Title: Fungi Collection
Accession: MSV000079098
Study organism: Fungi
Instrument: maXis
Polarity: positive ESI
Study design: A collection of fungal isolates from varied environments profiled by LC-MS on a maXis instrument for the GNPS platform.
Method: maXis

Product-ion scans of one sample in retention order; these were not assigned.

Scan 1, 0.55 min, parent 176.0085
90.9826 | 3.75
97.9948 | 36.13
98.9899 | 4.76
107.0003 | 46.73
107.9978 | 7.34
108.9954 | 3.67
116.0062 | 100.00
117.0040 | 9.62
125.0098 | 10.83
137.0012 | 66.85
137.9982 | 10.16
138.9961 | 3.02
140.0079 | 3.84
146.0072 | 72.17
147.0067 | 10.74
148.0030 | 5.04

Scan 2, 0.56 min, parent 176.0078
97.9951 | 58.01
98.9928 | 12.59
99.9869 | 5.36
101.0008 | 9.65
107.0004 | 92.33
107.9988 | 9.98
108.9928 | 3.06
116.0060 | 100.00
117.0029 | 14.88
117.9990 | 5.93
125.0097 | 9.47
126.0120 | 3.57
137.0012 | 69.63
138.0012 | 3.04
138.9956 | 3.59
146.0061 | 60.99
147.0041 | 12.45
155.0129 | 3.74

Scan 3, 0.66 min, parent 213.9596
90.9852 | 5.99
97.9941 | 28.20
99.9886 | 3.98
106.9978 | 28.78
107.9942 | 3.42
108.9950 | 3.47
116.0042 | 57.52
117.0048 | 8.03
118.0004 | 3.57
125.0097 | 6.85
136.9308 | 3.15
137.0004 | 86.13
137.9974 | 8.06
146.0061 | 100.00
147.0062 | 15.83
176.0080 | 29.27
177.0089 | 6.67

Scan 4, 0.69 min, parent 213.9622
90.9845 | 3.31
97.9945 | 18.59
98.9858 | 4.15
99.9866 | 4.57
106.9985 | 37.23
107.9925 | 3.27
108.9979 | 4.67
116.0051 | 45.65
117.0033 | 10.98
125.0118 | 17.63
137.0005 | 89.89
137.9994 | 14.32
138.9975 | 3.01
146.0067 | 100.00
147.0057 | 14.12
155.0139 | 4.73
176.0067 | 38.65
177.0074 | 11.15

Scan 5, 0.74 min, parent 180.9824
101.0035 | 100.00
101.9811 | 5.61
102.0012 | 9.45
103.0006 | 15.58
110.0087 | 11.74
119.0147 | 6.94
124.9727 | 6.27
131.9946 | 5.61
133.0014 | 5.39
136.1061 | 5.02
140.0099 | 33.89
141.0092 | 10.26
142.0084 | 6.12
142.9814 | 4.94
143.9931 | 5.83
144.9861 | 5.54
145.9765 | 6.57
147.0082 | 7.09
148.0017 | 6.57
151.0095 | 7.16
158.9398 | 7.38
159.0107 | 15.36
162.9754 | 10.03

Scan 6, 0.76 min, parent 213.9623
97.9956 | 21.02
98.9896 | 4.03
99.9925 | 3.61
107.0000 | 27.05
107.9953 | 4.16
116.0051 | 38.62
117.0031 | 4.92
125.0118 | 12.36
137.0009 | 78.42
138.0020 | 11.00
146.0075 | 100.00
147.0036 | 10.74
148.0021 | 4.27
176.0064 | 19.51
177.0056 | 3.88

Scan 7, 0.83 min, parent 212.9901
97.9944 | 14.33
106.9995 | 21.72
108.9847 | 5.47
116.0051 | 36.16
125.0114 | 7.14
136.8899 | 3.21
137.0000 | 75.39
137.0337 | 3.78
137.9986 | 7.17
146.0066 | 100.00
147.0120 | 4.13
176.0063 | 21.40

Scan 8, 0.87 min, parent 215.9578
90.9852 | 3.92
97.9951 | 21.31
98.9959 | 4.92
99.9912 | 3.81
106.9993 | 37.65
107.9807 | 4.08
107.9990 | 5.22
108.9958 | 4.95
116.0055 | 52.88
117.0040 | 7.53
117.9977 | 6.29
125.0114 | 8.60
137.0016 | 97.02
137.9974 | 16.53
138.9963 | 9.13
140.0096 | 4.48
140.9998 | 4.89
146.0080 | 100.00
147.0059 | 28.30
147.9987 | 6.66
157.0067 | 3.92
176.0087 | 25.81
177.0069 | 3.18

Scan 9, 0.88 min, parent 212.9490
97.9952 | 10.37
98.9880 | 4.59
107.0008 | 27.03
107.9957 | 4.03
116.0057 | 61.62
125.0137 | 7.23
136.9471 | 3.56
137.0015 | 86.23
137.0959 | 3.51
137.9863 | 4.54
146.0066 | 100.00
147.0070 | 11.82
176.0098 | 36.43

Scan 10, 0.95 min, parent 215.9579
97.9945 | 20.70
101.0028 | 3.31
106.9988 | 32.35
107.9959 | 5.71
108.9967 | 4.75
116.0059 | 47.19
117.0037 | 10.13
118.0013 | 3.19
125.0122 | 7.03
137.0005 | 68.99
138.0004 | 21.64
138.9985 | 3.66
140.0071 | 6.92
146.0072 | 100.00
147.0048 | 22.44
148.0024 | 8.00
176.0069 | 28.15
177.0059 | 6.68

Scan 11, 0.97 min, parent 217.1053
90.9923 | 4.80
97.9939 | 29.47
98.9961 | 8.04
106.9998 | 27.56
107.9960 | 7.72
108.9971 | 5.99
110.0000 | 3.56
116.0042 | 51.81
117.0036 | 13.71
125.0114 | 6.03
127.0031 | 4.34
132.9971 | 4.21
136.8339 | 3.79
137.0011 | 59.81
137.0785 | 3.93
137.9974 | 18.74
138.9937 | 3.61
140.0040 | 16.17
140.1547 | 5.44
140.9827 | 3.52
146.0067 | 100.00
147.0027 | 15.04
148.0049 | 10.42
155.0133 | 4.07
159.0107 | 13.07
176.0048 | 21.89
177.0139 | 15.62
179.0102 | 6.40

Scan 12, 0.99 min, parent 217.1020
97.9953 | 23.55
98.9955 | 10.74
99.9900 | 6.38
107.0003 | 54.20
107.9971 | 5.02
108.9903 | 3.61
116.0058 | 57.47
117.0030 | 5.41
117.9201 | 3.34
118.0057 | 5.90
125.0081 | 8.28
127.0049 | 4.31
134.9786 | 5.68
136.9996 | 55.03
137.9975 | 14.75
139.0033 | 6.34
140.0098 | 13.07
140.9940 | 5.85
146.0063 | 100.00
147.0050 | 22.27
147.9984 | 4.09
149.0015 | 3.34
155.0123 | 3.83
159.0109 | 6.21
176.0053 | 24.16
177.0032 | 8.06
178.0087 | 6.29
217.1030 | 9.68

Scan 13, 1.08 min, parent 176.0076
97.9953 | 28.39
98.9861 | 3.66
99.9861 | 3.17
101.0003 | 7.39
106.9999 | 63.77
107.9964 | 6.21
108.9982 | 6.58
116.0053 | 100.00
117.0029 | 9.42
125.0090 | 14.53
126.0045 | 3.63
127.0053 | 3.17
137.0015 | 63.96
137.9979 | 6.85
138.9989 | 3.61
140.0043 | 3.41
145.9716 | 3.85
146.0071 | 61.04
147.0025 | 10.56

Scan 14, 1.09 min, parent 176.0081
90.9825 | 4.92
97.9642 | 3.12
97.9941 | 34.30
98.9905 | 9.30
99.9831 | 4.47
101.0047 | 4.26
106.9997 | 64.26
107.9967 | 10.02
108.9956 | 4.86
116.0055 | 100.00
116.9752 | 4.05
117.0039 | 9.93
118.0001 | 5.40
119.9951 | 3.09
125.0101 | 20.48
126.0017 | 4.59
129.9952 | 5.37
137.0007 | 54.15
137.9971 | 14.94
138.9941 | 5.25
146.0079 | 94.97
147.0055 | 12.30
156.9534 | 3.66

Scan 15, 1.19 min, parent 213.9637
90.9791 | 4.00
97.9952 | 24.06
98.9929 | 7.28
106.9988 | 28.05
108.9883 | 3.67
116.0055 | 78.32
117.0046 | 7.62
125.0096 | 5.50
134.0169 | 7.04
137.0002 | 92.19
138.0017 | 6.60
146.0061 | 100.00
147.0056 | 13.26
176.0078 | 38.38
177.0114 | 7.57

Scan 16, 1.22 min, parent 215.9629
90.9880 | 6.81
97.9954 | 31.91
99.9869 | 4.27
107.0007 | 74.46
107.9835 | 8.89
108.0002 | 7.50
108.9973 | 5.73
109.9937 | 5.36
116.0045 | 73.34
117.0000 | 7.68
125.0088 | 14.28
126.0128 | 4.55
137.0002 | 73.39
137.0522 | 4.27
137.9964 | 21.86
138.9926 | 4.12
140.0079 | 4.64
146.0072 | 100.00
147.0020 | 13.62
148.0049 | 5.02
153.9265 | 3.07
159.0069 | 3.65
176.0061 | 25.63
177.0018 | 5.14

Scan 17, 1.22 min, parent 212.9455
97.9948 | 25.76
98.9933 | 6.27
106.9988 | 50.34
116.0043 | 84.86
117.0077 | 6.01
125.0130 | 10.21
136.9075 | 5.47
137.0012 | 78.03
138.0011 | 10.82
146.0060 | 100.00
147.0072 | 9.68
159.0149 | 4.27
176.0100 | 30.37

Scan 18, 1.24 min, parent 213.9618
97.9928 | 23.43
98.9880 | 3.32
99.9811 | 4.35
107.0003 | 31.47
116.0054 | 50.78
117.0036 | 3.57
125.0118 | 18.74
137.0000 | 100.00
137.9995 | 14.26
138.9876 | 3.88
146.0070 | 95.70
146.0562 | 3.66
147.0047 | 17.40
176.0061 | 29.49
177.0086 | 4.78

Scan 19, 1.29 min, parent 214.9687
90.9858 | 7.56
97.9951 | 16.98
102.8663 | 4.01
106.9989 | 33.59
107.9982 | 3.55
108.9986 | 3.76
109.8607 | 4.06
116.0056 | 56.79
117.0055 | 5.36
125.0081 | 11.70
134.9721 | 3.08
137.0011 | 94.04
137.0409 | 3.80
137.0778 | 3.21
138.0007 | 19.73
138.9985 | 5.11
146.0070 | 100.00
147.0065 | 24.12
148.0060 | 3.76
155.0190 | 4.10
156.9633 | 3.30
176.0069 | 42.75
177.0055 | 5.28

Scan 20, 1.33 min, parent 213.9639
97.9926 | 15.92
98.9956 | 4.64
106.9571 | 3.15
106.9998 | 32.64
107.9928 | 10.13
108.9950 | 3.45
116.0049 | 65.23
117.0008 | 5.83
118.0024 | 4.00
125.0115 | 7.28
137.0008 | 68.21
137.9943 | 12.34
146.0063 | 100.00
147.0034 | 7.79
148.0044 | 3.23
176.0048 | 26.07
178.0051 | 3.23

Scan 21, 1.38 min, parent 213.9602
90.9835 | 4.03
97.9967 | 33.57
107.0007 | 37.70
107.9984 | 3.93
108.9898 | 4.03
116.0058 | 93.65
117.0012 | 7.81
118.9979 | 3.67
125.0122 | 17.20
136.9360 | 6.79
137.0004 | 87.60
137.9959 | 8.83
146.0072 | 100.00
147.0049 | 25.51
176.0037 | 36.79
177.0105 | 6.38

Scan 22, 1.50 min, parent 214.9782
97.9940 | 21.12
107.0020 | 30.35
107.9985 | 12.04
116.0042 | 53.22
117.0039 | 9.40
117.9954 | 4.15
125.0114 | 6.71
136.9025 | 3.30
137.0010 | 74.76
137.9968 | 17.29
138.9956 | 3.42
146.0070 | 100.00
147.0033 | 16.03
148.0026 | 4.84
154.9979 | 5.04
156.0155 | 3.91
176.0077 | 19.24
177.0059 | 4.07
178.0023 | 3.17

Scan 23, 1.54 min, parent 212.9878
97.9938 | 41.60
99.9904 | 5.07
107.0004 | 42.82
107.9915 | 5.46
108.9988 | 5.78
116.0036 | 76.95
117.9929 | 11.10
125.0085 | 16.11
136.9487 | 5.52
136.9998 | 68.80
138.0003 | 4.88
146.0069 | 100.00
147.0024 | 4.68
148.0596 | 6.87
155.0047 | 5.58
176.0086 | 30.10

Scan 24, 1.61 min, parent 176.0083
90.9894 | 4.08
97.9945 | 47.71
98.9903 | 5.11
99.9919 | 3.05
101.0063 | 9.06
107.0006 | 68.65
107.9976 | 12.71
108.9972 | 4.02
109.9952 | 3.52
116.0059 | 87.35
117.0031 | 19.08
117.9978 | 3.38
125.0144 | 22.80
126.0141 | 7.60
137.0012 | 100.00
137.9993 | 7.64
138.9971 | 4.58
140.0090 | 4.78
146.0071 | 98.24
147.0046 | 13.75
148.0053 | 5.18

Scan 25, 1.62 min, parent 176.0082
97.9962 | 42.26
98.9925 | 4.85
107.0001 | 81.93
107.9963 | 11.97
108.9952 | 4.41
116.0056 | 82.42
117.0017 | 8.07
118.0001 | 7.06
125.0090 | 13.29
126.0088 | 3.42
137.0011 | 67.53
137.9982 | 14.69
139.9853 | 3.63
146.0071 | 100.00
147.0039 | 14.82
155.0161 | 4.88
156.9699 | 4.17

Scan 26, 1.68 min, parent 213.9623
97.9957 | 11.21
106.9993 | 37.26
107.9952 | 11.15
116.0059 | 47.27
117.0039 | 10.21
117.9968 | 5.64
125.0139 | 6.76
137.0016 | 93.65
137.9968 | 12.34
146.0051 | 100.00
147.0053 | 27.61
148.0056 | 4.76
155.0044 | 5.07
158.0172 | 5.26
176.0071 | 57.13
176.1056 | 6.14
177.0085 | 4.63
194.9870 | 4.76

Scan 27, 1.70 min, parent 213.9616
97.9952 | 29.30
98.9866 | 4.10
99.9893 | 4.33
106.9986 | 22.78
107.9936 | 4.33
116.0055 | 29.59
117.0037 | 4.61
125.0089 | 4.89
136.9683 | 5.85
137.0007 | 100.00
138.0013 | 22.50
146.0079 | 81.35
147.0052 | 18.40
147.9986 | 4.22
176.0073 | 21.14
177.0095 | 6.98

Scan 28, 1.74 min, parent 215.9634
97.9947 | 22.11
101.0091 | 8.75
106.9981 | 33.89
107.9983 | 5.26
108.9900 | 5.13
116.0059 | 79.15
117.0023 | 13.22
125.0102 | 14.67
127.0089 | 5.13
136.9995 | 88.77
137.9962 | 13.49
138.9984 | 5.20
140.0116 | 9.01
146.0063 | 100.00
146.1046 | 6.25
147.0023 | 26.90
148.0050 | 10.06
176.0072 | 50.15
177.0065 | 15.26
178.0102 | 6.51

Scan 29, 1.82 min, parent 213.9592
97.9935 | 19.29
106.9979 | 31.15
107.9911 | 8.26
108.9962 | 7.92
116.0042 | 39.99
117.0057 | 6.17
117.9952 | 4.71
125.0078 | 16.86
137.0005 | 83.98
137.0963 | 4.52
137.9293 | 4.57
137.9997 | 15.94
146.0072 | 100.00
147.0010 | 14.48
152.9910 | 3.40
155.0102 | 6.66
176.0050 | 17.30
177.0040 | 6.12

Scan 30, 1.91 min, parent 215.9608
97.9981 | 11.11
98.9920 | 4.47
106.9995 | 37.01
107.9953 | 3.20
108.9928 | 9.54
116.0060 | 47.00
117.0011 | 11.80
117.9962 | 6.24
125.0120 | 8.21
137.0008 | 69.34
138.0000 | 14.21
138.9944 | 7.72
139.9818 | 4.97
140.0097 | 4.82
146.0066 | 100.00
147.0037 | 16.52
148.0011 | 14.11
158.9571 | 4.33
176.0050 | 35.50
177.0049 | 13.57

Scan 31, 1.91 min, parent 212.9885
97.9935 | 9.74
99.9914 | 10.68
106.9992 | 24.22
116.0040 | 43.36
125.0053 | 8.81
136.9995 | 68.65
146.0069 | 100.00
176.0085 | 36.50

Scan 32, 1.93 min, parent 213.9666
57.0407 | 6.34
97.9941 | 29.37
106.9989 | 30.71
107.9973 | 7.61
116.0053 | 50.20
117.0020 | 9.14
125.0043 | 5.94
136.9114 | 5.14
136.9992 | 100.00
137.9971 | 10.75
146.0064 | 94.58
147.0046 | 15.55
176.0061 | 23.30
177.0030 | 4.94

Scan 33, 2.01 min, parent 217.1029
97.9948 | 16.72
98.9810 | 5.20
99.9876 | 7.66
107.0010 | 27.12
108.9952 | 9.77
110.0050 | 9.34
116.0059 | 63.53
117.0043 | 10.12
117.9962 | 5.13
125.0093 | 17.99
136.9998 | 53.32
137.9954 | 17.92
139.0009 | 9.70
139.9073 | 6.68
140.0120 | 11.04
140.9946 | 5.55
146.0073 | 100.00
147.0060 | 18.76
148.0004 | 11.38
149.0126 | 5.83
159.0092 | 14.33
176.0034 | 29.52
176.9916 | 8.58
178.0046 | 10.96
217.1041 | 29.66

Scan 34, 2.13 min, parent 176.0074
89.9802 | 3.79
90.9825 | 3.50
97.9940 | 43.92
98.9878 | 11.46
99.9904 | 3.41
100.9986 | 6.62
102.9461 | 3.50
106.8505 | 4.03
107.0006 | 100.00
107.9988 | 7.96
108.9945 | 7.05
115.9249 | 4.46
116.0046 | 92.24
117.0031 | 15.92
117.9996 | 7.20
119.9924 | 4.75
125.0101 | 20.19
126.0072 | 3.64
134.9745 | 3.07
137.0005 | 49.49
137.9980 | 14.10
138.9949 | 7.10
146.0060 | 70.41
147.0055 | 11.41
148.0099 | 3.64
156.9619 | 3.16

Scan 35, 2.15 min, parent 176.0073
97.9942 | 21.79
98.9936 | 10.61
99.9900 | 6.83
101.0056 | 5.26
106.9989 | 83.06
107.9931 | 9.36
108.9956 | 7.60
114.0125 | 3.86
116.0055 | 85.89
117.0047 | 12.74
117.9999 | 9.48
118.9502 | 3.05
125.0112 | 17.81
126.0150 | 4.18
127.0021 | 3.09
134.9703 | 4.02
137.0012 | 84.38
137.9976 | 14.23
140.0148 | 3.86
146.0067 | 100.00
147.0052 | 14.92
148.0077 | 6.31

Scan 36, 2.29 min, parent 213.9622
89.9765 | 6.59
90.9843 | 5.30
97.9936 | 10.02
99.9857 | 4.65
106.9990 | 26.56
107.9939 | 9.56
108.9954 | 4.85
116.0034 | 12.66
117.0030 | 6.01
125.0082 | 9.17
137.0003 | 71.19
138.0004 | 14.34
139.0168 | 4.33
146.0065 | 100.00
147.0032 | 21.12
167.0015 | 6.78
176.0108 | 34.38
176.9988 | 5.10

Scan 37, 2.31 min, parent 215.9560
89.9829 | 7.59
97.9944 | 15.17
98.9938 | 5.97
99.9898 | 7.59
106.9981 | 27.03
107.9949 | 13.05
108.9955 | 19.60
110.0012 | 6.90
110.9859 | 5.46
116.0057 | 69.04
116.9179 | 9.63
117.0048 | 14.66
125.0128 | 13.64
137.0004 | 86.28
137.9983 | 24.46
140.0110 | 6.14
146.0060 | 100.00
147.0071 | 47.90
148.0011 | 9.29
155.0096 | 7.93
159.0042 | 6.31
176.0067 | 24.38
177.0054 | 12.71

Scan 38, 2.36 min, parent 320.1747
134.9818 | 7.01
149.9645 | 4.53
162.9700 | 100.00
163.9782 | 10.71
164.9709 | 10.84
180.9829 | 44.90
181.9879 | 4.46
182.9799 | 7.46
184.9856 | 8.42
198.9834 | 11.93
240.9889 | 46.56
244.9830 | 4.40
258.9899 | 9.89

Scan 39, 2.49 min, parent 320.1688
134.9800 | 5.66
136.0591 | 11.40
146.0688 | 7.40
162.9711 | 100.00
163.0708 | 5.44
163.9807 | 7.91
164.9605 | 8.71
165.9658 | 5.01
166.9716 | 5.73
180.9841 | 38.16
181.9899 | 7.48
199.0061 | 5.44
240.9846 | 52.10
241.9951 | 10.09
242.9781 | 11.90
258.9987 | 7.98

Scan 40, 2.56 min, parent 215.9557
90.9841 | 5.82
97.9941 | 11.41
106.9921 | 16.09
108.9955 | 5.14
116.0037 | 26.51
117.0031 | 11.71
136.9999 | 46.75
138.0000 | 11.63
140.0140 | 13.75
146.0058 | 100.00
147.0045 | 14.36
148.0011 | 6.12
155.0091 | 7.40
176.0065 | 16.99
177.0074 | 5.29
177.9872 | 6.87

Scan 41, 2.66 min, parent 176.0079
62.0950 | 4.90
89.9727 | 5.00
90.9845 | 3.84
97.9943 | 39.53
98.9941 | 8.29
99.9917 | 3.54
106.9995 | 56.64
108.0003 | 7.89
108.9934 | 7.79
116.0057 | 86.82
117.0075 | 6.67
119.9274 | 5.26
125.0099 | 13.65
129.9959 | 4.20
136.9994 | 52.69
138.0027 | 8.19
138.9887 | 3.64
146.0066 | 100.00
147.0086 | 20.12
148.0014 | 5.97
155.0173 | 3.23

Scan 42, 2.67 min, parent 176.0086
89.9897 | 6.46
90.9823 | 5.00
97.9932 | 38.04
98.9881 | 9.62
99.9918 | 10.13
101.0026 | 7.47
107.0004 | 88.23
107.9955 | 8.23
108.9990 | 10.50
116.0052 | 100.00
117.0067 | 8.10
117.9971 | 4.62
125.0138 | 13.16
126.0148 | 5.00
127.0101 | 7.72
137.0014 | 31.20
137.9916 | 9.43
140.0056 | 5.63
146.0056 | 58.50
147.0031 | 13.79
148.0030 | 5.19
156.9559 | 4.37

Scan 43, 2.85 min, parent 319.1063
118.9887 | 3.91
162.9738 | 100.00
163.9760 | 8.35
164.9700 | 3.91
180.9840 | 35.47
181.9921 | 6.22
212.0547 | 5.74
240.9870 | 60.21
242.9908 | 6.81
258.9919 | 7.22
272.0211 | 5.86

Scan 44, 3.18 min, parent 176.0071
90.9820 | 4.07
97.9944 | 52.83
98.9932 | 9.18
99.9917 | 5.16
100.9908 | 3.34
101.0034 | 8.56
107.0000 | 75.05
107.0396 | 4.75
107.8856 | 3.44
107.9903 | 11.11
108.9929 | 7.25
116.0052 | 100.00
116.9973 | 11.16
118.0023 | 14.14
118.9427 | 6.05
118.9986 | 3.86
119.9119 | 6.10
125.0094 | 17.26
126.9936 | 4.90
129.9902 | 7.15
137.0011 | 66.46
137.9992 | 14.71
138.9534 | 4.02
138.9965 | 15.91
146.0054 | 95.41
147.0094 | 18.05
148.0058 | 7.67
148.0634 | 4.28

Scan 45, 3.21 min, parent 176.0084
97.9946 | 23.58
99.9891 | 4.18
101.0018 | 3.31
106.9985 | 44.51
107.9980 | 8.23
108.9920 | 6.66
116.0056 | 100.00
117.0022 | 12.18
118.0009 | 7.27
125.0120 | 26.54
126.0051 | 6.57
127.0106 | 3.05
131.0227 | 4.14
134.9829 | 3.00
137.0000 | 49.29
138.0018 | 6.52
145.9705 | 3.35
146.0081 | 63.62
147.0033 | 12.71
148.0052 | 6.14
155.0159 | 3.26

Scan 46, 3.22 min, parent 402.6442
131.0495 | 33.18
147.0430 | 12.83
169.0392 | 9.62
191.0876 | 9.99
208.0596 | 11.96
230.1078 | 15.30
234.0609 | 15.16
242.1004 | 9.74
243.0898 | 29.35
252.1050 | 13.68
255.0938 | 19.73
256.0999 | 16.15
263.0890 | 11.22
265.1068 | 18.49
267.1195 | 16.89
306.1051 | 15.78
309.1421 | 24.17
319.1411 | 10.48
337.1442 | 12.95
355.1665 | 13.68
364.1320 | 100.00
365.1283 | 16.03
365.1691 | 12.57
367.1423 | 13.68
373.1463 | 29.35
373.6508 | 15.66
383.1378 | 10.97
397.1240 | 12.08

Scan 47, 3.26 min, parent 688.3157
101.0734 | 6.70
130.0472 | 6.10
131.0493 | 24.55
134.0444 | 9.13
184.0983 | 5.13
186.0910 | 16.08
187.0966 | 4.65
212.0874 | 8.75
214.0855 | 37.89
215.0843 | 4.82
216.0907 | 5.52
234.0888 | 5.52
255.1342 | 11.49
281.1084 | 12.46
282.1027 | 4.48
299.1768 | 26.64
327.1140 | 9.61
327.1668 | 10.85
344.1440 | 8.07
345.1293 | 21.08
362.1549 | 100.00
363.1563 | 14.92
364.1576 | 4.92
475.2410 | 53.96
476.2473 | 13.81
477.2474 | 4.68
670.3236 | 4.51
688.3167 | 45.29

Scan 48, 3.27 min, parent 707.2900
230.0934 | 36.43
281.0892 | 32.28
299.1617 | 60.06
300.1795 | 42.48
343.1533 | 31.64
345.1317 | 29.08
354.1559 | 26.83
362.1425 | 63.92
363.1534 | 31.64
367.1751 | 24.28
384.1464 | 25.24
426.1445 | 46.00
450.1957 | 45.04
467.1694 | 36.74
475.2272 | 51.76
477.1836 | 27.47
479.1260 | 23.96
493.1722 | 58.79
495.2138 | 71.58
496.2318 | 35.47
497.2200 | 24.60
498.1587 | 30.35
595.2657 | 100.00
627.2560 | 25.88
628.9844 | 33.23
688.2972 | 41.21
693.2661 | 35.13
705.3316 | 30.66

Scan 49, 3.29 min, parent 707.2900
152.1096 | 19.10
214.0778 | 19.89
299.1440 | 22.02
299.1780 | 63.53
327.1710 | 34.50
345.1353 | 22.80
351.1917 | 23.19
362.1528 | 41.53
363.1576 | 29.25
465.1975 | 19.69
467.1570 | 31.37
467.1960 | 34.69
475.2131 | 18.91
475.2469 | 31.76
477.2126 | 18.91
493.1594 | 21.06
495.2065 | 74.46
496.2057 | 22.80
497.1832 | 23.58
511.1585 | 24.17
511.1945 | 30.62
529.1658 | 25.15
595.2525 | 64.31
595.2870 | 67.82
596.2448 | 38.99
688.3248 | 32.15
693.2654 | 35.47
707.2987 | 100.00

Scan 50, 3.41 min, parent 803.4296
341.0660 | 3.63
413.2111 | 100.00
414.2121 | 21.17
415.2079 | 5.80
442.1757 | 6.52
450.1763 | 3.20
467.1719 | 3.65
493.1636 | 4.36
511.1590 | 4.39
726.2357 | 7.36
726.2731 | 10.21
727.2606 | 4.69

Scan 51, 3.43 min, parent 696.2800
152.0302 | 6.80
169.0415 | 7.10
214.0866 | 8.89
285.1471 | 7.16
285.1689 | 7.04
299.1697 | 6.80
307.1481 | 14.09
335.1427 | 7.82
353.1511 | 11.40
362.1559 | 12.29
394.1583 | 7.10
413.2101 | 18.74
436.1607 | 9.91
437.1854 | 11.22
465.1851 | 7.76
481.2128 | 29.79
482.1930 | 16.35
482.2288 | 11.87
483.1772 | 7.22
537.2167 | 6.68
581.2414 | 22.73
582.2435 | 8.36
652.2344 | 7.22
653.2879 | 7.52
674.2997 | 7.76
688.2698 | 7.82
693.2767 | 10.74
696.2829 | 100.00
